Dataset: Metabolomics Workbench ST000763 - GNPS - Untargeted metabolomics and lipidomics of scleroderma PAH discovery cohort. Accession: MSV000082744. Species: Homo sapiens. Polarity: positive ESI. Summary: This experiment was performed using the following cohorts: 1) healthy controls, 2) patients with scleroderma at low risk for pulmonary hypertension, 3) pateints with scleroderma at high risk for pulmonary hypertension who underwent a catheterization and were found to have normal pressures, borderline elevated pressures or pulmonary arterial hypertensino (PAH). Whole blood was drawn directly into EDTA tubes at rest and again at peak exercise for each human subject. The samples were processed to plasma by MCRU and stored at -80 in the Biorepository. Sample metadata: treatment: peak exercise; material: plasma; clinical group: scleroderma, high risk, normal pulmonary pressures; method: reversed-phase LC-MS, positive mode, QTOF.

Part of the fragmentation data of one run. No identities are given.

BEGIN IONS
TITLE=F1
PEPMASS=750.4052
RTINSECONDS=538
709.3785 999
750.4102 164
END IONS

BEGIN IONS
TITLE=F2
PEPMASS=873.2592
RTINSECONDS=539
59.0634 59
125.0012 7
184.0731 178
598.4872 5
686.6351 11
785.6375 12
786.5496 17
786.5895 181
813.4158 18
813.5979 23
855.7408 30
873.2653 999
END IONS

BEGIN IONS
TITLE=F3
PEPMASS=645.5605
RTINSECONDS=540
149.1323 35
161.1298 56
175.1473 44
183.2110 42
215.1760 35
219.2133 33
243.2050 43
277.2201 94
281.1871 57
367.3354 146
369.3518 999
463.3709 42
627.6122 63
645.5618 803
END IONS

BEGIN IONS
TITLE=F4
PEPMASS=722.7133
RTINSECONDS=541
59.0632 109
88.1131 6
369.3539 8
579.5298 11
607.5669 25
622.6478 6
623.6494 43
635.6509 7
646.6450 33
664.6562 10
704.6924 29
705.4811 5
720.3878 6
722.7109 999
END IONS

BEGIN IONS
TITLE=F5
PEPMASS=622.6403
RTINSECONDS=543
254.2894 7
264.2699 6
268.2996 185
282.3167 19
286.3109 33
300.3307 7
354.3729 74
604.6384 256
622.6483 999
END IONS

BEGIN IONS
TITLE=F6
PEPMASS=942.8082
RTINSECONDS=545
100.1115 7
184.0731 23
597.4781 16
597.5008 8
599.5109 18
601.5215 18
603.5316 6
626.4951 8
855.7031 13
879.7375 123
882.5750 8
907.7641 35
924.7953 11
942.8040 999
END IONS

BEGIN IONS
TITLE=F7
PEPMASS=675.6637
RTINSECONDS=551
281.2834 31
360.3509 392
638.5867 39
640.6265 999
641.6874 67
642.0901 86
642.2991 79
642.4717 175
642.6662 292
642.8828 125
658.6382 74
675.6639 91
END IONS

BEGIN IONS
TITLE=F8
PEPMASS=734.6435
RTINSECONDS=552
124.9980 47
184.0722 585
356.9793 85
369.3516 421
385.0105 47
437.3975 38
551.5113 49
609.2617 204
639.3081 45
641.6404 45
696.5897 158
699.4050 79
699.6254 47
734.6484 999
END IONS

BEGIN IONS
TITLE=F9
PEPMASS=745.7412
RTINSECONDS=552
70.0668 25
88.0763 933
88.1131 999
184.0747 65
604.5386 41
646.5882 35
687.5653 49
743.3133 56
743.3883 31
END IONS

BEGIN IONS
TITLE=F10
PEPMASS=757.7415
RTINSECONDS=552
55.0569 17
83.0866 55
100.1127 657
337.2401 28
338.2447 19
697.5891 83
755.3234 16
757.7434 999
END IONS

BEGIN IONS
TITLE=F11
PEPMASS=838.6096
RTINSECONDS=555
184.0736 19
419.2436 51
521.2584 16
543.4368 16
680.6210 27
761.5017 110
773.5359 89
778.5854 631
779.6050 30
791.5487 63
821.6658 16
838.6215 999
END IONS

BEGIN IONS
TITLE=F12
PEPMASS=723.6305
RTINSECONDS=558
59.0643 50
88.1137 35
339.2909 30
423.3906 35
424.3913 30
540.4756 32
580.5226 28
582.5585 60
608.5702 104
636.6584 89
663.4492 175
664.4681 58
688.6336 94
723.6346 999
END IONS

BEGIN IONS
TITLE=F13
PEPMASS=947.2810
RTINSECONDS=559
59.0618 42
664.5268 7
880.4931 8
887.1205 6
947.2862 999
END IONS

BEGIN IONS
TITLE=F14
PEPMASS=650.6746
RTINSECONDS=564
264.2680 31
268.2980 15
282.2769 14
282.3143 119
286.3172 10
296.3291 22
300.3257 28
354.3720 11
368.3892 45
562.4089 8
563.3958 17
614.6226 11
632.6682 298
650.6779 999
END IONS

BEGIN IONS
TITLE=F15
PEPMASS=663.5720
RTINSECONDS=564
161.1315 25
175.1474 21
179.1426 23
243.2115 28
277.2180 145
295.2252 269
369.3506 810
407.3256 34
439.2005 23
495.2664 77
551.3318 85
562.3932 25
607.3877 117
663.5629 999
END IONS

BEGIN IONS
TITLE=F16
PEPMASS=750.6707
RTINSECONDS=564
88.0771 9
88.1130 137
451.3861 9
479.4051 11
494.4987 10
522.5215 11
535.4652 11
549.4847 27
550.5559 9
633.6610 11
651.6868 35
715.5839 12
732.7253 12
750.6612 999
END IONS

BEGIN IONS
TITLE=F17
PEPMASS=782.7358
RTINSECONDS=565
88.1128 149
184.0732 999
264.2685 74
502.4996 60
551.5028 51
599.4980 147
723.4912 212
747.6259 83
782.7245 956
END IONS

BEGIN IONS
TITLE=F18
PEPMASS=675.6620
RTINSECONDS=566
360.3507 154
640.6283 999
658.6323 24
675.6638 119
END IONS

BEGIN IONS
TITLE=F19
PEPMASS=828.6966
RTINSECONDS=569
102.1296 25
184.0735 73
531.4376 14
533.4491 17
546.5209 22
573.4875 18
645.4575 13
645.4794 30
769.4732 39
770.6096 25
810.7584 41
810.7890 15
811.6880 14
828.6910 999
END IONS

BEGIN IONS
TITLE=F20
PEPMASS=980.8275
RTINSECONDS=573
281.0505 42
291.2314 70
341.0164 22
355.0693 38
429.0889 52
503.1046 39
655.4911 104
963.7252 999
END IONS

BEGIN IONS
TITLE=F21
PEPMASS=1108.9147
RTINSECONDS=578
265.2510 11
369.3504 264
377.2701 13
387.2561 12
405.2667 14
423.2729 19
687.5128 8
705.5279 347
911.4752 9
1009.8707 10
1025.5999 11
1073.8547 50
1091.8495 10
1108.8990 999
END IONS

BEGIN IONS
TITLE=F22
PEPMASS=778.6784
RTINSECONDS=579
221.0467 109
461.2883 41
473.3271 195
479.4071 53
481.4229 119
505.4194 41
507.4369 47
519.4373 71
561.4881 69
575.4963 47
725.6061 70
743.6188 625
761.6345 66
778.6741 999
END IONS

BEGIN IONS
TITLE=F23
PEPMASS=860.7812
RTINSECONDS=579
88.1130 23
549.4866 999
551.5020 128
575.5032 25
577.5190 66
587.4691 30
589.4822 21
843.7032 214
END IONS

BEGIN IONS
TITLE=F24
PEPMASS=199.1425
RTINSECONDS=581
72.0464 59
97.9934 88
98.0611 62
98.9604 109
98.9763 665
116.9466 131
129.1020 72
140.0009 55
157.0948 284
157.1306 79
157.9534 53
157.9746 589
158.0123 504
199.1456 999
END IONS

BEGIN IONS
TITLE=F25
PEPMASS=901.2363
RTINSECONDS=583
100.1128 23
254.3164 46
545.4542 37
596.7687 230
597.4861 19
597.7816 168
598.7856 19
611.8864 29
612.8853 239
613.8894 45
813.6256 20
883.6746 49
883.7992 25
901.2244 999
END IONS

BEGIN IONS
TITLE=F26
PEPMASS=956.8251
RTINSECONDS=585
59.0637 6
88.0767 5
88.1132 30
100.1133 15
871.6606 6
873.6885 7
874.6952 184
898.6917 15
939.7289 5
953.7520 6
956.8164 999
END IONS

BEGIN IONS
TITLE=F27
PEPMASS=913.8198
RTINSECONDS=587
88.1125 34
575.5031 27
576.5068 63
578.5181 33
600.5101 30
601.5187 529
602.5221 999
603.5346 389
604.5377 782
613.4849 45
614.4863 77
626.5185 29
878.7365 46
896.7408 486
END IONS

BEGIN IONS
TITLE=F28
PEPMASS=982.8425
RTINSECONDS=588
88.1137 36
100.1142 12
897.6931 26
899.7039 18
900.7098 390
924.6895 14
924.7209 23
965.7297 33
982.8333 999
END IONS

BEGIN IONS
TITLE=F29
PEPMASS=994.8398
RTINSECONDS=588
100.1121 25
207.0311 21
221.0835 71
281.0533 22
295.1035 52
296.1047 12
369.1211 56
370.1231 17
443.1402 10
647.5050 12
649.5186 40
697.5190 12
934.6931 13
994.8364 999
END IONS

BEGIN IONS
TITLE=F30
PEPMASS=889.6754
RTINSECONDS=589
88.0767 46
88.1135 196
89.1169 26
574.4848 26
575.4981 36
576.5092 91
589.4803 18
590.4926 17
601.5158 203
602.5196 514
604.5460 30
872.7093 13
872.7418 32
889.6699 999
END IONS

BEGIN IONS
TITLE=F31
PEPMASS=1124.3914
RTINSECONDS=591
88.0781 132
88.1123 999
873.6765 44
899.7310 222
1064.4657 97
1064.5164 193
END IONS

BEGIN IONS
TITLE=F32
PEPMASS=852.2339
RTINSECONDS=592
546.7507 21
546.7731 22
547.7641 266
548.7672 329
549.7722 129
550.7888 36
580.8318 17
596.4722 15
611.8784 189
612.8835 113
613.8688 21
613.8967 64
816.6428 13
852.2226 999
END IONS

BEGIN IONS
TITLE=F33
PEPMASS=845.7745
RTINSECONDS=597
546.4587 420
547.4707 595
548.4740 999
549.4861 566
550.4893 989
571.4703 424
572.4737 874
573.4861 396
574.4890 915
576.5050 442
599.5015 285
600.5052 685
602.5203 414
828.7128 909
END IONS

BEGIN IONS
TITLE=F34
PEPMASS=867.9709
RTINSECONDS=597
602.5382 999
850.6935 475
END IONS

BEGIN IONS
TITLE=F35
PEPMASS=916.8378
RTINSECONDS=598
88.1129 47
102.1287 20
602.5190 27
603.5317 296
604.5355 917
605.5383 999
616.4993 44
617.5009 52
899.7542 381
END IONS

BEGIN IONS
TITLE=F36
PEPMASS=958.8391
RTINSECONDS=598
88.1129 23
102.1271 20
637.5074 47
875.7001 26
876.7051 999
900.6965 22
940.8463 42
END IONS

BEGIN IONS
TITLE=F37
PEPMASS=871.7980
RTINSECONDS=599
261.2215 121
571.4713 100
572.4757 185
573.4863 576
574.4891 769
575.5016 559
576.5045 759
597.4860 512
598.4896 765
599.5027 223
600.5045 443
602.5215 96
836.7190 190
854.7274 999
END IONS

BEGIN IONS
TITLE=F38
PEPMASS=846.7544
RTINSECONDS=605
237.2209 38
245.2262 34
263.2365 107
313.2735 38
547.4680 704
549.4834 999
573.4833 842
575.4986 797
601.5140 738
603.5293 59
811.7145 78
829.7235 447
844.0478 54
846.7490 749
END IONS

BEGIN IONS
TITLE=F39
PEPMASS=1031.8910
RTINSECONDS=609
100.1124 34
101.1151 9
822.4602 13
864.5612 13
872.7975 14
877.6892 17
936.5572 123
966.5840 8
966.6248 8
978.6204 11
996.6495 40
1014.6478 11
1014.6956 19
1031.8796 999
END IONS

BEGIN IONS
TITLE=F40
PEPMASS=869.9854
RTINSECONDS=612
88.1106 200
184.0749 116
264.2704 625
525.4481 196
570.5681 204
572.5854 496
782.5313 239
782.5550 239
782.5846 597
852.8162 499
855.7318 999
END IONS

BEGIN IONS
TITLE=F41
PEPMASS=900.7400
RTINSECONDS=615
576.5062 230
577.5103 237
598.4899 111
599.4990 320
600.5059 674
601.5113 914
602.5209 721
603.5256 893
604.5373 439
605.5400 474
626.5217 234
627.5255 322
865.7534 143
883.7644 999
END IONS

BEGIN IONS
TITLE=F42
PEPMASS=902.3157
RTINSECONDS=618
577.5105 188
578.5217 687
579.5261 999
580.5287 813
597.8653 723
600.4980 150
601.5132 245
602.5106 455
604.5317 173
613.8878 377
627.5246 352
628.5269 304
884.7636 435
902.3194 687
END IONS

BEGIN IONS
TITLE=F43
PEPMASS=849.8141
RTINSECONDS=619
239.2372 34
263.2371 42
313.2746 40
549.4868 260
550.4898 414
551.5012 559
552.5041 745
575.5008 721
576.5042 999
577.5170 164
578.5197 312
603.5328 43
604.5367 107
832.7468 80
END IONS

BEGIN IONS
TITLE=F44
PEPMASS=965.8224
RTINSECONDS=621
59.0637 46
598.4700 17
601.5138 43
603.5348 20
880.7416 691
883.7485 21
905.7568 17
907.7587 126
921.7466 16
965.8224 999
END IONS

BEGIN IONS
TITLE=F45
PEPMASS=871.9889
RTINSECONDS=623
261.2228 362
572.5692 999
572.6028 357
573.4830 589
574.4929 420
575.4930 385
576.4973 591
598.4982 547
599.4861 639
601.5098 457
784.5908 418
854.7108 675
854.7578 414
854.8444 687
END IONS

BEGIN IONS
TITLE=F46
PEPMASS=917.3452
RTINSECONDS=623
611.8778 152
612.8828 921
613.8899 669
614.8935 91
917.3420 999
END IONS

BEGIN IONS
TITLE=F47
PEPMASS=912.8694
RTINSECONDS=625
264.2690 117
269.2256 67
287.2369 98
339.2894 45
565.5179 48
591.5345 890
599.5038 49
613.5192 256
614.6239 147
615.5329 60
625.5184 274
639.5334 53
894.8631 999
895.7742 224
END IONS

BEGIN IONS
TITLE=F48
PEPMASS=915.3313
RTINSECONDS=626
592.5342 12
593.5419 11
609.8634 33
610.8713 326
611.8777 330
612.8840 210
613.8906 76
614.8979 11
615.5326 10
617.5491 8
896.8737 25
915.3321 999
END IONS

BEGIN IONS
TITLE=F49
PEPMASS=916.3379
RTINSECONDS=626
610.8746 38
611.8788 411
612.8848 376
613.8902 146
614.8950 16
916.3392 999
END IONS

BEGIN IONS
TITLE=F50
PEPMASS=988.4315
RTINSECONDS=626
88.0789 9
88.1136 122
89.1143 8
102.1309 11
116.1446 17
589.5011 13
632.6352 6
667.5714 7
883.8878 16
905.7750 22
906.7646 161
906.8165 10
935.6923 8
988.4232 999
END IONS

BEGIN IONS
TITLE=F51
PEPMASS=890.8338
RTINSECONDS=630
577.5105 129
589.5184 289
590.5190 650
591.5255 999
592.5358 733
593.5394 711
601.5124 151
602.5197 691
603.5222 839
604.5417 116
605.5399 162
616.5411 114
617.5390 176
873.7799 250
END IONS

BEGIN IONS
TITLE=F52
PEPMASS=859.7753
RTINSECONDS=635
184.0784 13
263.2425 12
369.3515 39
575.4941 28
577.5194 339
577.5516 20
579.5277 101
586.5263 13
603.5309 288
605.5671 13
758.5576 41
764.4899 12
841.7602 25
859.7687 999
END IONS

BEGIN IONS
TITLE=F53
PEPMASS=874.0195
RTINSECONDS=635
573.4861 113
574.4846 266
575.5049 661
576.5053 999
577.5125 121
578.5336 98
591.5287 183
599.4999 257
600.4798 162
600.5025 457
601.5167 100
602.5126 105
603.5471 95
856.7396 500
END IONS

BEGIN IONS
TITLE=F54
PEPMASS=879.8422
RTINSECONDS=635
575.5036 33
576.5022 116
577.5106 379
578.5198 695
579.5245 999
580.5288 840
581.5391 258
582.5426 190
603.5357 76
604.5389 353
605.5401 783
606.5434 640
608.5607 29
862.7802 85
END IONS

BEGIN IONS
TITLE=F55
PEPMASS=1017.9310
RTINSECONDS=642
102.1274 11
161.1328 9
369.3491 444
649.5936 10
737.6908 13
859.7664 13
900.8827 10
918.8832 10
918.9144 14
933.7608 10
957.7488 68
959.8038 77
1017.9346 999
END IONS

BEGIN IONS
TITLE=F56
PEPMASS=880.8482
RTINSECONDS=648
551.5008 161
553.5089 28
577.5215 160
578.5212 556
579.5255 841
580.5381 663
581.5391 671
605.5494 155
606.5515 497
607.5568 999
609.5743 22
863.7755 20
END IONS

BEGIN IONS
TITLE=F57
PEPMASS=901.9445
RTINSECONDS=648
578.5319 29
580.5433 38
599.4958 58
600.5010 109
600.5889 25
601.5158 452
602.5187 999
602.6176 92
603.5334 253
604.5343 522
628.5283 59
884.7762 280
884.8719 38
898.9264 26
END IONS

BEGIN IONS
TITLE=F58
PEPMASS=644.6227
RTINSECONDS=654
369.3508 299
370.3524 999
371.3578 648
644.6222 320
END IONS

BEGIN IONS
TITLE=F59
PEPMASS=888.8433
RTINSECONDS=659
565.5550 157
575.5074 75
587.5388 125
589.5487 999
591.5667 860
593.5952 103
601.5172 460
603.5322 176
615.5712 463
617.5853 119
645.5969 72
787.6037 61
871.8080 373
871.9104 37
END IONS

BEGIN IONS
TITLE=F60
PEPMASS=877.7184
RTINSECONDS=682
575.4980 9
576.5055 14
577.5181 163
578.5219 302
579.5309 14
580.5311 13
597.4830 11
603.5338 92
604.5361 204
621.4828 8
817.5504 7
860.7755 15
877.7218 999
END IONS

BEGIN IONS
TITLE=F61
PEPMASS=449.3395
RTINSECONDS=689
59.0624 538
88.1134 56
100.1173 14
233.0751 27
344.2109 20
350.3400 79
366.1759 34
366.2110 14
366.2299 14
371.2928 35
389.0150 49
389.2169 28
389.2643 28
449.3418 999
END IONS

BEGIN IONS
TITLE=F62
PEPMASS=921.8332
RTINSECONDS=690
161.1299 19
367.3325 17
368.3362 20
369.3523 35
370.3490 29
623.5765 315
624.5771 653
647.5590 55
647.5964 30
648.5804 214
836.6527 19
921.8440 999
END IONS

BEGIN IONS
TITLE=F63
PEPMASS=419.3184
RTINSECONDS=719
71.0871 119
85.1027 62
88.1143 148
127.1479 98
149.0236 698
275.1653 125
293.1709 101
314.9605 52
336.1514 54
336.1945 123
340.9404 58
358.9558 100
402.3521 59
419.3145 999
END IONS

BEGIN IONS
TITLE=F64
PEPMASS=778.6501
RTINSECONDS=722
116.1439 65
193.0175 22
221.0475 148
237.0422 24
461.2943 57
473.3293 225
489.3253 24
579.5354 19
713.5737 26
725.6083 81
731.5922 25
743.6205 742
761.6319 90
778.6553 999
END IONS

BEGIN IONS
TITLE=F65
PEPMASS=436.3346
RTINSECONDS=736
88.1130 77
102.1276 31
149.0224 474
167.0332 85
263.0547 30
271.9736 30
279.1590 78
297.9118 25
335.1979 27
353.1655 34
353.2066 55
391.2839 507
419.3124 113
436.3410 999
END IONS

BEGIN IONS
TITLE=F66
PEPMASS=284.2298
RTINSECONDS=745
88.1129 999
114.9616 51
127.0848 56
155.0792 48
179.9945 66
197.1271 53
199.1792 118
225.1235 104
239.1463 143
242.1478 60
266.1857 74
267.1274 60
267.1511 115
284.2317 615
END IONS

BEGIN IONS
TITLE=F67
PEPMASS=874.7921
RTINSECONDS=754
263.2358 9
575.5009 265
576.5027 10
577.5158 240
601.5164 285
603.5314 20
787.5981 7
839.7413 6
857.7581 42
874.7804 999
END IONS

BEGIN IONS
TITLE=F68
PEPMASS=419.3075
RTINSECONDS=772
71.0877 144
85.1020 121
88.1134 224
89.1171 75
127.1493 141
149.0230 999
167.0345 84
275.1646 208
293.1722 182
314.9714 107
336.1684 92
340.9416 127
358.9504 273
402.3381 134
END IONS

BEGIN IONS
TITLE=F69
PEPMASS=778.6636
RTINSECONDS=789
116.1436 60
193.0167 22
221.0475 140
237.0414 23
461.2902 54
473.3286 253
489.3268 18
713.5765 30
725.6096 92
731.5808 22
743.6194 813
760.6466 20
761.6312 91
778.6558 999
END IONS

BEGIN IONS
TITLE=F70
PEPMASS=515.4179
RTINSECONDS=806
55.0207 31
88.1134 78
89.0078 22
100.1132 13
102.1284 19
115.0212 41
116.1446 15
143.0156 305
161.0278 16
329.2146 323
414.2722 40
437.2119 144
455.2243 342
515.4133 999
END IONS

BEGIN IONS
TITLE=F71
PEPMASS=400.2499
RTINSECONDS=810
74.0977 57
88.0769 73
88.1133 999
271.1525 46
339.9749 31
382.3229 25
383.2261 33
383.2805 37
400.2505 622
END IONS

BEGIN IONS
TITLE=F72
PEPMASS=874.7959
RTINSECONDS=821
263.2363 23
575.5028 882
576.5089 32
577.5184 807
600.4972 21
601.5184 999
603.5327 66
787.6018 48
857.7523 130
END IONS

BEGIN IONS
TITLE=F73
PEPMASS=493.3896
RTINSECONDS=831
60.0848 21
88.1140 22
102.1285 999
103.1319 274
308.1068 24
364.1769 66
420.2341 63
476.3000 144
END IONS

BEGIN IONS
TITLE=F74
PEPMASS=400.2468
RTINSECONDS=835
74.0980 54
88.0766 76
88.1133 999
271.1542 46
339.9711 55
383.2239 31
383.2802 62
400.2487 614
END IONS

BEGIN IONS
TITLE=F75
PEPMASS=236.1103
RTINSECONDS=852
74.9312 61
98.9760 289
113.0610 100
124.0876 76
153.0696 84
158.0126 486
159.0656 999
176.0154 96
180.1103 120
194.0919 207
194.1287 136
218.0684 86
219.0845 69
219.1137 84
END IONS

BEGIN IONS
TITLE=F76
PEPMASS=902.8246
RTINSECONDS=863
601.5182 70
602.5352 19
603.5325 523
605.5486 85
885.7814 49
902.8155 999
END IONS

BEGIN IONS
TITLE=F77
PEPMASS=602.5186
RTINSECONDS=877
88.0768 51
88.1132 339
100.1161 7
525.2197 12
537.2753 12
602.5112 999
END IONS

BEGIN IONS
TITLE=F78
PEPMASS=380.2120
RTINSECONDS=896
88.1138 238
102.1287 999
201.0446 98
251.0451 138
256.9625 111
259.9349 144
279.0919 801
285.9481 107
297.1577 92
302.9724 86
319.8769 135
338.9706 208
345.2122 88
380.2160 680
END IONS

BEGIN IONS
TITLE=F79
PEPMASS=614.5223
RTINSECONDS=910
83.0866 11
100.1125 187
252.9825 13
266.9969 26
281.0153 68
295.0309 24
309.0467 27
549.3377 16
563.3408 100
579.3705 102
579.5325 21
597.3823 35
597.4597 30
614.5145 999
END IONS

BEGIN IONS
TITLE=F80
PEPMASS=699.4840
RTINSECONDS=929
120.9666 7
579.5326 180
601.5146 266
639.1550 8
699.4915 999
END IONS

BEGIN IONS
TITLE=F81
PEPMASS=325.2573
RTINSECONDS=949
84.0816 57
88.1137 999
127.0876 69
181.0599 47
196.1445 47
208.1698 46
223.1071 141
224.1375 47
238.1555 188
242.1869 113
264.9928 123
266.1814 52
283.1695 96
325.2610 537
END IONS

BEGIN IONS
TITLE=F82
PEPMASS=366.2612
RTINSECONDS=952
88.1133 550
181.0610 22
201.0467 111
223.1075 55
279.0930 999
282.1814 40
283.1439 25
324.1934 32
331.2502 29
366.2606 162
END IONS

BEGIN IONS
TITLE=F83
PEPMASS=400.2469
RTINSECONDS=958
74.0988 61
88.0767 79
88.1131 999
271.1542 48
295.9744 25
339.9767 45
382.3257 20
383.2264 24
383.2782 40
400.2509 666
END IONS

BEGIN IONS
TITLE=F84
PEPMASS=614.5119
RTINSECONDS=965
100.1130 199
252.9830 14
266.9981 26
281.0148 60
295.0304 25
309.0443 16
549.3220 15
551.3095 21
563.3403 67
579.3745 84
579.5369 18
597.3834 40
597.4561 17
614.5157 999
END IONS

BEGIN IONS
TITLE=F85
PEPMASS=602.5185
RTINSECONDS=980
88.0763 60
88.1132 393
525.2030 14
525.2272 11
537.2424 23
542.2632 13
555.2658 10
602.5142 999
END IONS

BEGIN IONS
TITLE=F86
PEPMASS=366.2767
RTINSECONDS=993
88.1135 505
201.0464 113
223.1088 58
279.0934 999
282.1803 47
324.1931 29
331.2561 39
END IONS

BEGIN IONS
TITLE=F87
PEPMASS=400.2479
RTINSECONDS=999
74.0981 62
88.0772 77
88.1132 999
271.1537 44
339.9742 71
383.2764 50
400.2475 637
END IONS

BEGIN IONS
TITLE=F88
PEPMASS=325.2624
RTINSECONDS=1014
84.0823 70
88.1131 999
127.0859 66
181.0594 53
196.1456 51
208.1686 49
223.1084 161
224.1019 76
238.1550 164
242.1842 130
264.9887 159
283.1773 77
308.2568 67
325.2597 734
END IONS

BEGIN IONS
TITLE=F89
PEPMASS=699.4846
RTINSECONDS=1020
429.2321 5
579.5333 180
601.5145 245
699.4913 999
END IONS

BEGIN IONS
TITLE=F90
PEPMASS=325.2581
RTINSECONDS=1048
84.0819 88
88.1128 999
127.0865 73
181.0605 39
196.1447 56
208.1679 37
223.1080 146
224.1136 42
238.1547 192
240.1684 38
242.1863 123
264.9885 125
283.1783 45
325.2595 834
END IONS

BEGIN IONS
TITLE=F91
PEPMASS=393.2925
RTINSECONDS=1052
149.0235 696
150.0262 660
151.0281 422
167.0333 77
168.0381 87
169.0385 66
272.9453 47
281.1645 87
297.9158 77
310.1469 41
315.9250 57
332.9545 63
333.0206 51
393.2934 999
END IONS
